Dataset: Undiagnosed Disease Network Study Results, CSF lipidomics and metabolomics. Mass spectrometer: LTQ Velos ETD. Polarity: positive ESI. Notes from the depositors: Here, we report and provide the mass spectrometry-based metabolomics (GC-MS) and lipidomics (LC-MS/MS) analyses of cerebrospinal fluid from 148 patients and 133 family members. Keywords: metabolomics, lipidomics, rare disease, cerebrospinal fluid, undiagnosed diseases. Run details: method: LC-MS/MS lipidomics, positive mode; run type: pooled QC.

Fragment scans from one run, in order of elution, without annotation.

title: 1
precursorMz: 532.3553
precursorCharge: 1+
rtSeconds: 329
#m/z  intensity
319.110  37
375.173  999
431.235  815
487.298  293

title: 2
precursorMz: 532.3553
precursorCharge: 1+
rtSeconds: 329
#m/z  intensity
375.236  13
431.221  226
487.264  999
488.211  10

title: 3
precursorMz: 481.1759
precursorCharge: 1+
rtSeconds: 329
#m/z  intensity
151.016  12
165.031  58
175.016  16
181.027  132
189.032  64
195.042  354
231.079  13
245.094  172
283.110  26
313.121  72
329.098  17
347.108  14
369.051  115
369.183  64
385.161  13
425.114  999
481.175  271

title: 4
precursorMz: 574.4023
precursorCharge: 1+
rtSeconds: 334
#m/z  intensity
123.124  91
171.126  119
229.821  108
251.912  124
265.145  111
269.337  109
300.237  145
342.952  96
344.250  92
345.266  92
383.800  116
389.874  326
396.031  143
401.249  93
416.219  163
425.441  121
455.804  151
481.031  389
486.678  176
487.409  487
488.499  238
497.497  90
500.336  98
507.988  146
520.535  472
524.674  479
528.228  129
529.306  154
539.295  120
542.421  180
546.491  119
548.376  169
555.449  112
556.437  668
557.289  999
565.451  409

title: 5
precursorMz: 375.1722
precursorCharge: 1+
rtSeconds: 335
#m/z  intensity
263.048  466
319.110  999
375.173  600

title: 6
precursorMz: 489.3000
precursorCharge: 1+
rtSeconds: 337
#m/z  intensity
113.075  55
137.071  49
142.903  44
157.200  52
261.028  47
273.772  55
275.133  53
286.043  54
288.860  49
320.114  166
321.116  80
375.173  138
376.176  586
377.179  999
431.223  95
433.241  124

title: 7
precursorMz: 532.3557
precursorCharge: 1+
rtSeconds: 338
#m/z  intensity
319.110  36
375.173  999
431.236  832
487.299  308

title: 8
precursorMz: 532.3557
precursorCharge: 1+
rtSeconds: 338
#m/z  intensity
375.186  11
431.178  209
487.238  999

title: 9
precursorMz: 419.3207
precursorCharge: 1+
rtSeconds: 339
#m/z  intensity
95.085  11
133.084  44
134.091  36
135.100  11
136.106  15
149.079  23
150.086  26
161.105  12
162.111  240
163.117  446
190.084  73
190.106  20
191.090  908
191.113  29
192.096  999
208.116  46
209.123  624
211.206  11
372.310  44
373.316  71

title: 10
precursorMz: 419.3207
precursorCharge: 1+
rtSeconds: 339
#m/z  intensity
133.112  11
162.191  24
163.100  54
190.105  22
191.080  148
192.042  124
208.157  114
209.070  999
372.292  73
373.309  109
399.349  13
400.295  175
401.299  270

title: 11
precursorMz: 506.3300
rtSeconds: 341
#m/z  intensity
100.950  65
128.905  66
131.044  58
133.086  117
164.983  56
173.061  56
178.863  61
250.862  61
320.113  92
344.866  66
372.816  54
375.143  78
376.176  609
377.178  999
388.007  63
402.073  57
432.240  274
433.242  934
488.946  86
489.304  389

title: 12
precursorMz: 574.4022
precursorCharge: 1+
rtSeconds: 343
#m/z  intensity
137.089  40
181.193  42
205.184  48
243.914  34
298.764  49
335.415  41
352.073  118
362.406  77
365.052  36
367.334  44
383.774  79
400.712  122
416.317  42
422.242  67
431.291  32
462.342  37
467.957  36
487.407  164
502.719  127
503.424  69
507.470  145
520.599  405
521.499  40
524.703  999
526.303  54
529.319  40
539.305  82
548.121  135
551.290  38
555.526  125
556.414  653
557.447  602
559.227  85
564.466  39
565.644  118
570.169  51

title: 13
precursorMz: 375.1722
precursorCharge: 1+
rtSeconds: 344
#m/z  intensity
263.047  716
319.110  999
375.173  383

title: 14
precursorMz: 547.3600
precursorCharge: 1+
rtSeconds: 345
#m/z  intensity
243.248  20
335.324  21
352.690  18
417.359  21
431.152  40
455.215  26
475.296  43
476.013  50
483.836  24
485.518  20
487.350  546
488.319  141
489.485  23
491.335  28
501.439  24
512.508  17
520.608  30
528.844  51
529.491  226
530.403  189
538.205  999
538.923  249

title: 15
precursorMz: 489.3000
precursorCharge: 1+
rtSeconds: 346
#m/z  intensity
173.796  35
319.110  76
320.114  134
321.116  127
359.888  46
375.148  94
376.176  580
377.179  999
390.913  45
408.018  44
432.228  60
433.245  131
434.444  36
466.097  40

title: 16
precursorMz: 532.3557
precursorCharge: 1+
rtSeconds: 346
#m/z  intensity
319.109  40
375.173  999
431.235  845
487.298  295

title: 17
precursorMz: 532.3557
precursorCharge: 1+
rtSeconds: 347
#m/z  intensity
375.223  15
431.242  225
487.269  999
487.997  28
515.322  22

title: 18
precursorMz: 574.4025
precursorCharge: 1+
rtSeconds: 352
#m/z  intensity
153.162  89
169.133  92
239.175  159
270.318  87
273.060  83
295.796  94
300.227  113
321.193  112
344.275  133
367.663  232
383.260  143
386.358  112
389.684  245
425.517  126
444.284  96
448.289  91
451.428  198
452.412  318
467.167  220
483.268  126
487.402  291
497.435  224
502.586  128
508.315  212
513.258  146
514.262  123
515.092  98
520.199  209
524.492  373
539.340  324
556.237  975
557.315  999
558.183  266
563.651  144
564.751  233
565.469  123

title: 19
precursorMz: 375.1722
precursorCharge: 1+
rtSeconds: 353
#m/z  intensity
263.048  497
319.110  999
320.115  19
375.174  619

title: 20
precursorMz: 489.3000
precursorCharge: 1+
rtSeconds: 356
#m/z  intensity
148.008  34
210.970  43
222.272  36
245.253  41
259.800  34
263.035  51
319.105  92
320.113  211
321.117  216
333.817  35
347.289  34
354.228  37
375.180  55
376.175  622
377.179  999
433.246  84
449.139  33
482.707  33

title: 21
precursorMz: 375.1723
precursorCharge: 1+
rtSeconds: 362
#m/z  intensity
263.047  716
319.110  999
375.173  362

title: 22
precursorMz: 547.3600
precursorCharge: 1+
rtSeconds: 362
#m/z  intensity
219.240  42
291.110  23
295.111  25
295.822  31
305.772  58
309.245  33
313.277  44
353.268  22
368.112  24
399.232  31
415.177  22
417.309  25
432.442  57
449.137  27
455.316  46
470.117  43
475.295  54
481.214  248
487.388  999
488.453  281
489.438  36
491.122  24
501.555  26
503.302  32
511.375  48
517.821  67
519.680  29
529.395  390
530.457  474
538.478  104
540.979  66

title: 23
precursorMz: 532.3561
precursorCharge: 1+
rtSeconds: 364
#m/z  intensity
375.200  19
431.192  217
487.297  999
488.173  11
514.414  13
515.389  234

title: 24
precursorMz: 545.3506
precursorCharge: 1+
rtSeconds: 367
#m/z  intensity
158.103  102
195.015  63
211.103  68
223.240  88
261.244  75
278.348  115
294.823  77
295.837  161
306.986  99
323.313  92
326.281  66
327.335  61
345.171  146
353.165  63
363.176  77
381.037  159
395.083  131
397.159  71
413.258  69
415.259  105
455.314  165
457.313  132
459.006  74
471.280  120
472.206  370
473.463  80
478.226  999
487.233  287
488.172  75
489.266  335
496.136  158
501.140  132
503.238  99
510.430  136
527.501  488
528.335  143

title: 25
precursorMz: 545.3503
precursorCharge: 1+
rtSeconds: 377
#m/z  intensity
184.034  91
221.117  65
327.119  46
327.849  62
342.041  81
356.970  83
371.260  187
382.182  55
384.989  50
386.098  115
404.374  150
405.442  48
415.139  166
415.959  50
425.818  114
430.240  60
437.088  88
458.904  57
460.023  52
478.405  58
485.152  173
486.229  101
487.478  891
491.870  999
492.652  54
501.421  51
503.187  55
509.343  49
519.002  75
526.359  62
527.328  298
528.302  140
529.707  58
536.070  61
536.932  233
540.850  266

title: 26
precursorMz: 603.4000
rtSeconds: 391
#m/z  intensity
251.730  13
273.811  14
494.577  48
503.158  887
503.884  123
526.499  101
532.189  999
545.439  32
585.364  15
593.909  14
594.589  13
603.395  34

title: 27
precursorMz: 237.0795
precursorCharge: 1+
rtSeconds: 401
#m/z  intensity
97.123  24
99.132  17
104.098  249
105.111  34
109.142  23
111.123  22
113.128  17
123.147  45
127.121  24
137.161  20
147.069  15
149.145  36
151.143  26
152.171  22
153.137  50
159.140  32
161.089  14
163.186  39
167.156  41
172.141  17
173.186  25
177.210  81
179.214  192
181.139  56
189.204  10
191.135  116
193.204  15
195.244  123
201.094  76
205.167  16
209.167  110
218.172  28
219.166  999
220.105  55

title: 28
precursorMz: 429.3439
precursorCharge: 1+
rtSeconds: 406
#m/z  intensity
163.157  19
191.140  18
309.267  14
318.830  29
341.101  52
369.162  28
371.248  999
372.334  10
373.145  14
383.386  11
393.335  14
397.158  14
401.354  61
410.436  10
411.298  75
412.206  17
423.784  27

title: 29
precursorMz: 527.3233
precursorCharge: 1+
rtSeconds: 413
#m/z  intensity
135.016  39
149.096  27
163.205  18
191.112  727
276.168  10
328.263  11
341.196  11
398.151  585
454.110  602
467.090  20
469.262  14
495.319  11
508.706  29
510.303  999

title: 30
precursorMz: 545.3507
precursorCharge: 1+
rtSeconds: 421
#m/z  intensity
261.148  88
295.241  77
316.871  142
341.146  79
344.994  85
353.159  78
355.256  185
357.223  129
387.143  86
401.258  111
403.353  84
415.229  119
433.297  96
435.342  87
439.000  82
441.204  118
457.269  241
459.294  134
460.133  98
469.239  129
471.311  144
473.256  106
474.092  108
485.268  869
486.297  88
487.201  455
488.017  84
489.226  124
499.335  91
501.377  191
503.217  80
509.319  227
513.380  262
526.778  209
527.381  999
528.283  467
